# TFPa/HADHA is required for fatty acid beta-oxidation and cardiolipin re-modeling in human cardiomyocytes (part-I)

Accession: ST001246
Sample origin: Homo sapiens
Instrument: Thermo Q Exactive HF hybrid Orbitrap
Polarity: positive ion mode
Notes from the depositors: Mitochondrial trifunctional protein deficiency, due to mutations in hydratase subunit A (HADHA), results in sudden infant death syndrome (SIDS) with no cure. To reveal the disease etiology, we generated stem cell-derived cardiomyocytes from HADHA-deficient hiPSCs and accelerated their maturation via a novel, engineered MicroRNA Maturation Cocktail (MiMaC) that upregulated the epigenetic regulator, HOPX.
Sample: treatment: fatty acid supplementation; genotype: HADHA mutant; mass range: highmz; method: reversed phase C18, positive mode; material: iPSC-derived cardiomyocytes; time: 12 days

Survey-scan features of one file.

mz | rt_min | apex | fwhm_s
1865.877 | 5.90 | 3.8e5 | 3
1519.267 | 5.90 | 2.3e5 | 2
1880.880 | 5.90 | 2.2e5 | 4
1880.377 | 5.91 | 2.3e5 | 5
1855.375 | 5.91 | 2.0e5 | 4
1900.894 | 5.91 | 1.8e5 | 5
1329.863 | 5.91 | 3.4e5 | 5
1867.877 | 5.91 | 3.3e5 | 4
1504.396 | 5.91 | 3.1e5 | 3
1894.391 | 5.91 | 1.8e5 | 5
1905.900 | 5.91 | 1.7e5 | 4
1890.884 | 5.92 | 2.0e5 | 4
1519.132 | 5.93 | 6.7e5 | 3
1892.874 | 5.93 | 2.4e5 | 5
1879.378 | 5.93 | 2.0e5 | 5
1902.877 | 5.93 | 1.7e5 | 6
1893.380 | 5.94 | 2.5e5 | 5
1331.863 | 5.94 | 7.3e4 | 5
1514.371 | 5.95 | 4.8e5 | 3
1503.093 | 5.95 | 4.3e5 | 6
1515.263 | 5.95 | 4.1e5 | 2
1890.419 | 5.95 | 2.6e5 | 5
1896.397 | 5.95 | 2.6e5 | 2
1901.410 | 5.95 | 2.3e5 | 3
1898.421 | 5.95 | 2.1e5 | 2
1922.917 | 5.95 | 2.0e5 | 4
1427.040 | 5.95 | 1.6e5 | 2
1554.117 | 5.95 | 1.4e5 | 4
1907.899 | 5.95 | 1.4e5 | 4
1535.211 | 5.96 | 4.9e5 | 5
1433.107 | 5.96 | 2.7e5 | 7
1620.154 | 5.96 | 2.6e5 | 4
1525.629 | 5.96 | 2.4e5 | 3
1912.913 | 5.96 | 2.3e5 | 4
1910.406 | 5.96 | 2.2e5 | 2
1935.935 | 5.96 | 2.1e5 | 2
1896.895 | 5.96 | 2.1e5 | 6
1885.392 | 5.96 | 1.6e5 | 3
1570.123 | 5.97 | 6.0e5 | 3
1524.415 | 5.97 | 4.8e5 | 3
1563.229 | 5.97 | 4.0e5 | 3
1914.916 | 5.97 | 3.5e5 | 3
1928.442 | 5.97 | 3.5e5 | 2
1902.922 | 5.97 | 2.6e5 | 2
1537.635 | 5.97 | 2.3e5 | 2
1913.414 | 5.97 | 2.0e5 | 2
1922.411 | 5.97 | 1.9e5 | 3
1916.927 | 5.97 | 1.9e5 | 3
1488.115 | 5.97 | 1.6e5 | 3
1547.639 | 5.97 | 1.4e5 | 3
1499.919 | 5.97 | 1.3e5 | 4
1908.438 | 5.97 | 7.0e4 | 3
1550.438 | 5.97 | 4.5e5 | 4
1552.319 | 5.97 | 2.7e5 | 4
1937.447 | 5.97 | 2.5e5 | 3
1919.427 | 5.97 | 2.5e5 | 3
1551.648 | 5.97 | 2.4e5 | 4
1931.934 | 5.97 | 2.2e5 | 3
1940.940 | 5.97 | 1.7e5 | 2
1551.508 | 5.97 | 1.7e5 | 2
1930.445 | 5.97 | 1.7e5 | 2
1581.154 | 5.98 | 6.8e5 | 2
1604.175 | 5.98 | 2.3e5 | 2
1938.952 | 5.98 | 1.5e5 | 2
1556.666 | 5.98 | 1.4e5 | 5
1943.958 | 5.98 | 1.3e5 | 5
1438.092 | 5.98 | 6.1e4 | 4
1578.679 | 5.99 | 2.7e5 | 6
1961.977 | 5.99 | 2.4e5 | 4
1948.460 | 5.99 | 2.2e5 | 2
1567.664 | 5.99 | 2.1e5 | 3
1573.674 | 5.99 | 1.6e5 | 4
1943.464 | 5.99 | 1.5e5 | 4
1563.659 | 5.99 | 1.3e5 | 2
1564.149 | 6.00 | 6.2e5 | 5
1522.189 | 6.00 | 5.9e5 | 3
1585.692 | 6.00 | 4.7e5 | 3
1983.997 | 6.00 | 3.3e5 | 5
1592.693 | 6.00 | 3.2e5 | 3
1678.269 | 6.00 | 3.0e5 | 8
1954.457 | 6.00 | 2.4e5 | 6
1957.464 | 6.00 | 2.3e5 | 6
1954.966 | 6.00 | 2.3e5 | 5
1978.985 | 6.00 | 2.2e5 | 5
1969.959 | 6.00 | 2.0e5 | 2
1965.473 | 6.00 | 1.9e5 | 5
1209.880 | 6.00 | 1.7e5 | 5
1277.841 | 6.00 | 1.6e5 | 3
1638.165 | 6.00 | 1.5e5 | 3
1933.956 | 6.00 | 1.4e5 | 4
1571.665 | 6.00 | 1.4e5 | 5
1203.426 | 6.00 | 1.4e5 | 3
1603.688 | 6.01 | 5.9e5 | 4
1594.197 | 6.01 | 5.5e5 | 3
1574.706 | 6.01 | 4.9e5 | 2
1621.258 | 6.01 | 4.6e5 | 3
1963.975 | 6.01 | 4.2e5 | 5
1969.009 | 6.01 | 4.0e5 | 2
1964.500 | 6.01 | 3.7e5 | 3
1968.472 | 6.01 | 3.5e5 | 5
1251.831 | 6.01 | 3.4e5 | 5
1997.494 | 6.01 | 3.4e5 | 3
1991.998 | 6.01 | 3.3e5 | 3
1974.482 | 6.01 | 3.2e5 | 5
1980.511 | 6.01 | 3.0e5 | 3
1216.428 | 6.01 | 2.5e5 | 3
1589.684 | 6.01 | 2.5e5 | 6
1680.277 | 6.01 | 2.1e5 | 6
1595.683 | 6.01 | 2.1e5 | 5
1951.978 | 6.01 | 2.0e5 | 3
1536.214 | 6.01 | 2.0e5 | 3
1625.678 | 6.01 | 1.6e5 | 3
1576.534 | 6.02 | 4.9e5 | 5
1614.176 | 6.02 | 4.8e5 | 3
1996.998 | 6.02 | 3.5e5 | 4
1985.999 | 6.02 | 3.2e5 | 4
1966.963 | 6.02 | 2.6e5 | 6
1613.696 | 6.02 | 2.3e5 | 4
1557.688 | 6.02 | 2.3e5 | 4
1202.902 | 6.02 | 9.3e4 | 3
1629.689 | 6.02 | 6.5e4 | 3
1213.865 | 6.02 | 5.4e4 | 4
1576.677 | 6.03 | 2.1e5 | 4
1201.388 | 6.03 | 1.7e5 | 2
1573.662 | 6.03 | 1.6e5 | 4
1204.403 | 6.03 | 6.7e5 | 4
1625.300 | 6.03 | 2.2e5 | 4
1624.689 | 6.03 | 6.5e4 | 4
1624.220 | 6.04 | 7.3e5 | 4
1545.191 | 6.04 | 6.6e5 | 6
1625.202 | 6.04 | 5.9e5 | 4
1602.695 | 6.04 | 4.7e5 | 4
1989.478 | 6.04 | 4.1e5 | 6
1600.714 | 6.04 | 3.9e5 | 5
1604.690 | 6.04 | 3.8e5 | 4
1994.986 | 6.04 | 3.1e5 | 4
1984.492 | 6.04 | 2.9e5 | 4
1603.484 | 6.04 | 2.7e5 | 3
1582.684 | 6.04 | 2.4e5 | 5
1986.983 | 6.04 | 2.3e5 | 5
1960.967 | 6.04 | 2.1e5 | 5
1984.977 | 6.04 | 2.0e5 | 2
1209.385 | 6.04 | 1.9e5 | 2
1218.413 | 6.04 | 1.9e5 | 4
1614.704 | 6.04 | 1.9e5 | 4
1463.097 | 6.04 | 1.7e5 | 7
1620.681 | 6.04 | 1.5e5 | 3
1593.668 | 6.05 | 2.8e5 | 3
1972.976 | 6.05 | 2.5e5 | 3
1283.855 | 6.05 | 2.4e5 | 5
1976.984 | 6.06 | 3.5e5 | 5
1979.968 | 6.06 | 3.2e5 | 4
1606.676 | 6.06 | 2.7e5 | 3
1640.179 | 6.07 | 6.3e5 | 5
1536.134 | 6.07 | 4.8e5 | 4
1981.470 | 6.07 | 4.7e5 | 3
1679.274 | 6.07 | 3.3e5 | 3
1991.957 | 6.07 | 3.0e5 | 3
1638.151 | 6.07 | 2.9e5 | 5
1971.948 | 6.07 | 2.6e5 | 9
1636.256 | 6.07 | 2.5e5 | 3
1965.953 | 6.07 | 2.3e5 | 7
1959.958 | 6.07 | 2.1e5 | 7
1585.435 | 6.07 | 2.1e5 | 4
1985.456 | 6.07 | 1.9e5 | 3
1960.436 | 6.07 | 1.8e5 | 8
1584.648 | 6.07 | 1.8e5 | 5
1961.927 | 6.07 | 1.6e5 | 5
1610.650 | 6.07 | 1.3e5 | 3
1982.446 | 6.08 | 2.6e5 | 4
1982.940 | 6.08 | 2.3e5 | 3
1995.448 | 6.08 | 2.2e5 | 5
1660.233 | 6.08 | 2.1e5 | 5
1996.944 | 6.08 | 2.1e5 | 3
1353.858 | 6.08 | 2.1e5 | 4
1969.441 | 6.08 | 2.0e5 | 4
1504.167 | 6.08 | 2.0e5 | 4
1597.656 | 6.08 | 1.8e5 | 3
1637.135 | 6.08 | 1.7e5 | 6
1950.920 | 6.08 | 1.4e5 | 5
1955.430 | 6.08 | 1.3e5 | 4
1572.135 | 6.08 | 2.7e5 | 5
1979.439 | 6.08 | 1.6e5 | 3
1588.631 | 6.08 | 1.5e5 | 3
1986.433 | 6.08 | 1.5e5 | 3
1566.378 | 6.08 | 1.3e5 | 3
1966.429 | 6.08 | 1.3e5 | 4
1495.079 | 6.08 | 1.1e5 | 4
1664.177 | 6.08 | 1.0e5 | 5
1599.626 | 6.08 | 9.8e4 | 3
1973.422 | 6.09 | 2.3e5 | 3
1977.433 | 6.09 | 1.4e5 | 3
1957.928 | 6.09 | 1.4e5 | 4
1939.907 | 6.09 | 1.0e5 | 4
1953.413 | 6.09 | 9.2e4 | 4
1601.634 | 6.09 | 9.0e4 | 3
1589.248 | 6.09 | 7.0e4 | 3
1998.935 | 6.09 | 6.3e4 | 4
1666.192 | 6.09 | 5.6e4 | 3
1373.885 | 6.09 | 4.8e4 | 3
1486.122 | 6.10 | 2.5e5 | 4
1973.916 | 6.10 | 2.1e5 | 4
1971.425 | 6.10 | 1.4e5 | 3
1998.426 | 6.10 | 8.6e4 | 4
1580.627 | 6.10 | 5.1e4 | 5
1564.127 | 6.11 | 7.1e5 | 4
1636.234 | 6.11 | 1.7e5 | 5
1961.417 | 6.11 | 1.6e5 | 3
1957.293 | 6.11 | 1.2e5 | 5
1965.921 | 6.11 | 8.4e4 | 3
1922.379 | 6.11 | 8.4e4 | 3
1940.410 | 6.11 | 8.0e4 | 7
1927.399 | 6.11 | 7.2e4 | 3
1571.631 | 6.11 | 7.2e4 | 3
1445.054 | 6.11 | 6.8e4 | 5
1621.646 | 6.11 | 4.6e4 | 3
1427.106 | 6.12 | 1.5e5 | 5
1494.128 | 6.12 | 1.4e5 | 3
1947.915 | 6.12 | 1.2e5 | 5
1952.920 | 6.12 | 1.1e5 | 4
1613.143 | 6.12 | 1.0e5 | 2
1935.406 | 6.12 | 1.0e5 | 4
1941.914 | 6.12 | 1.0e5 | 4
1550.619 | 6.12 | 9.6e4 | 2
1944.917 | 6.12 | 9.6e4 | 3
1587.621 | 6.12 | 8.6e4 | 3
1933.901 | 6.12 | 8.4e4 | 3
1925.903 | 6.12 | 8.3e4 | 5
1600.627 | 6.12 | 7.4e4 | 3
1555.631 | 6.12 | 6.9e4 | 2
1395.867 | 6.12 | 5.6e4 | 3
1447.069 | 6.12 | 5.6e4 | 4
1557.629 | 6.12 | 5.2e4 | 3
1667.198 | 6.12 | 4.6e4 | 4
1574.148 | 6.13 | 3.3e5 | 9
1472.103 | 6.13 | 2.3e5 | 7
1209.732 | 6.13 | 1.7e5 | 5
1614.266 | 6.13 | 1.4e5 | 3
1256.002 | 6.13 | 9.3e4 | 3
1933.416 | 6.13 | 8.6e4 | 5
1204.774 | 6.13 | 8.3e4 | 5
1912.897 | 6.13 | 7.0e4 | 2
1930.417 | 6.13 | 6.7e4 | 3
1621.245 | 6.13 | 5.5e4 | 3
1579.626 | 6.13 | 5.4e4 | 3
1423.087 | 6.13 | 4.5e4 | 3
1570.641 | 6.13 | 4.5e4 | 4
1546.628 | 6.13 | 4.3e4 | 2
1462.082 | 6.14 | 5.1e5 | 3
1612.256 | 6.14 | 4.5e5 | 1
1510.179 | 6.14 | 3.9e5 | 3
1453.122 | 6.14 | 1.7e5 | 5
1597.148 | 6.14 | 1.7e5 | 6
1448.104 | 6.14 | 1.7e5 | 4
1482.134 | 6.14 | 1.6e5 | 8
1553.199 | 6.14 | 1.6e5 | 4
1639.278 | 6.14 | 1.3e5 | 3
1570.115 | 6.14 | 1.2e5 | 2
1560.089 | 6.14 | 9.8e4 | 2
1622.164 | 6.14 | 9.7e4 | 4
1436.103 | 6.14 | 9.0e4 | 2
1579.130 | 6.14 | 8.0e4 | 3
1626.294 | 6.14 | 7.2e4 | 2
1915.902 | 6.14 | 6.0e4 | 2
1559.628 | 6.14 | 5.7e4 | 3
1907.295 | 6.14 | 5.5e4 | 3
1451.120 | 6.14 | 4.6e4 | 3
1205.040 | 6.14 | 5.6e5 | 3
1484.058 | 6.14 | 1.2e5 | 2
1587.120 | 6.14 | 1.0e5 | 3
1470.087 | 6.14 | 6.6e4 | 2
1282.019 | 6.14 | 5.4e4 | 2
1546.207 | 6.15 | 6.4e4 | 4
1567.182 | 6.16 | 4.5e5 | 3
1376.141 | 6.16 | 3.5e5 | 3
1520.095 | 6.16 | 2.6e5 | 3
1402.159 | 6.16 | 2.4e5 | 3
1496.091 | 6.16 | 1.9e5 | 4
1511.080 | 6.16 | 1.1e5 | 3
1623.178 | 6.16 | 1.0e5 | 4
1578.121 | 6.16 | 9.0e4 | 3
1309.091 | 6.16 | 7.6e4 | 2
1410.157 | 6.16 | 6.3e4 | 2
1417.806 | 6.16 | 5.5e4 | 2
1556.644 | 6.16 | 4.5e4 | 7
1286.097 | 6.17 | 1.2e5 | 3
1319.858 | 6.17 | 6.6e5 | 4
1488.098 | 6.17 | 6.5e5 | 2
1556.155 | 6.17 | 5.4e5 | 6
1565.146 | 6.17 | 4.8e5 | 11
1576.209 | 6.17 | 4.5e5 | 4
1546.109 | 6.17 | 4.1e5 | 4
1354.894 | 6.17 | 3.9e5 | 4
1375.822 | 6.17 | 3.3e5 | 4
1344.168 | 6.17 | 2.3e5 | 2
1573.141 | 6.17 | 2.0e5 | 8
1618.214 | 6.17 | 1.8e5 | 4
1281.840 | 6.17 | 1.7e5 | 4
1554.110 | 6.17 | 1.5e5 | 4
1257.070 | 6.17 | 1.4e5 | 3
1600.189 | 6.17 | 1.4e5 | 5
1303.822 | 6.17 | 8.4e4 | 3
1554.626 | 6.17 | 5.9e4 | 8
1571.216 | 6.18 | 4.9e5 | 4
1578.220 | 6.18 | 4.3e5 | 4
1334.083 | 6.18 | 2.8e5 | 3
1537.100 | 6.18 | 2.3e5 | 7
1349.806 | 6.18 | 1.6e5 | 5
1565.243 | 6.18 | 1.6e5 | 2
1545.098 | 6.18 | 1.4e5 | 4
1928.914 | 6.18 | 1.3e5 | 3
1343.102 | 6.18 | 1.0e5 | 3
1879.394 | 6.18 | 1.0e5 | 1
1945.417 | 6.19 | 4.5e4 | 5
1312.108 | 6.20 | 5.1e5 | 3
1341.879 | 6.20 | 3.5e5 | 4
1903.401 | 6.20 | 2.7e5 | 5
1557.227 | 6.20 | 2.2e5 | 3
1484.121 | 6.20 | 6.9e4 | 5
1355.897 | 6.20 | 3.0e5 | 5
1518.615 | 6.20 | 2.8e5 | 4
1320.117 | 6.20 | 2.7e5 | 3
1902.908 | 6.20 | 2.6e5 | 5
1470.129 | 6.20 | 2.6e5 | 4
1491.910 | 6.20 | 2.0e5 | 5
1515.618 | 6.20 | 1.9e5 | 2
1530.611 | 6.20 | 1.9e5 | 4
1526.612 | 6.20 | 1.9e5 | 5
1534.610 | 6.20 | 1.2e5 | 4
1350.807 | 6.20 | 1.1e5 | 4
1503.618 | 6.20 | 9.6e4 | 2
1934.308 | 6.20 | 8.6e4 | 5
1551.153 | 6.21 | 6.7e5 | 6
1880.409 | 6.21 | 5.2e5 | 3
1462.123 | 6.21 | 4.7e5 | 3
1905.413 | 6.21 | 4.0e5 | 4
1293.840 | 6.21 | 4.0e5 | 5
1492.349 | 6.21 | 3.7e5 | 3
1500.355 | 6.21 | 3.7e5 | 4
1522.618 | 6.21 | 3.2e5 | 4
1910.910 | 6.21 | 2.5e5 | 5
1876.403 | 6.21 | 2.2e5 | 3
1328.876 | 6.21 | 2.0e5 | 4
1878.405 | 6.21 | 1.9e5 | 2
1507.626 | 6.21 | 1.8e5 | 2
1480.132 | 6.21 | 1.7e5 | 8
1878.909 | 6.21 | 1.6e5 | 4
1488.130 | 6.21 | 1.5e5 | 3
1572.150 | 6.21 | 1.4e5 | 2
1490.134 | 6.21 | 1.3e5 | 2
1450.094 | 6.21 | 1.3e5 | 4
1514.612 | 6.21 | 1.2e5 | 4
1457.099 | 6.21 | 1.1e5 | 3
1529.610 | 6.21 | 1.1e5 | 6
1874.906 | 6.21 | 1.1e5 | 3
1421.054 | 6.21 | 9.3e4 | 4
1559.245 | 6.21 | 8.0e4 | 5
1493.304 | 6.22 | 4.8e5 | 3
1913.414 | 6.22 | 3.0e5 | 5
1916.908 | 6.22 | 2.9e5 | 5
1554.235 | 6.22 | 2.7e5 | 3
1546.230 | 6.22 | 2.7e5 | 4
1612.230 | 6.22 | 2.0e5 | 3
1511.623 | 6.22 | 1.7e5 | 3
1873.418 | 6.22 | 1.7e5 | 3
1537.611 | 6.22 | 1.4e5 | 3
1501.423 | 6.22 | 1.4e5 | 3
1926.405 | 6.22 | 1.2e5 | 7
1485.116 | 6.22 | 5.5e4 | 3
1866.409 | 6.22 | 5.5e4 | 2
1538.146 | 6.24 | 4.2e5 | 3
1585.264 | 6.24 | 4.0e5 | 3
1901.413 | 6.24 | 3.9e5 | 5
1900.903 | 6.24 | 3.8e5 | 4
1904.405 | 6.24 | 3.7e5 | 5
1904.906 | 6.24 | 3.6e5 | 4
1929.911 | 6.24 | 1.5e5 | 4
1489.142 | 6.24 | 1.4e5 | 2
1520.621 | 6.24 | 1.4e5 | 2
1567.149 | 6.24 | 1.3e5 | 4
1472.092 | 6.24 | 1.0e5 | 2
1465.121 | 6.24 | 6.1e4 | 4
1576.167 | 6.25 | 6.8e5 | 3
1577.254 | 6.25 | 3.5e5 | 3
1906.409 | 6.25 | 2.6e5 | 5
1911.408 | 6.25 | 2.4e5 | 5
1912.910 | 6.25 | 2.4e5 | 5
1917.911 | 6.25 | 2.2e5 | 4
1915.413 | 6.25 | 2.1e5 | 3
1531.618 | 6.25 | 1.7e5 | 5
1938.420 | 6.25 | 1.1e5 | 4
1528.622 | 6.25 | 1.0e5 | 5
1542.620 | 6.25 | 8.5e4 | 3
1620.235 | 6.25 | 2.9e5 | 4
1613.236 | 6.25 | 1.8e5 | 3
1926.930 | 6.25 | 1.7e5 | 5
1535.625 | 6.25 | 1.7e5 | 4
1932.909 | 6.25 | 1.4e5 | 5
1608.187 | 6.25 | 1.2e5 | 5
1944.427 | 6.25 | 1.1e5 | 2
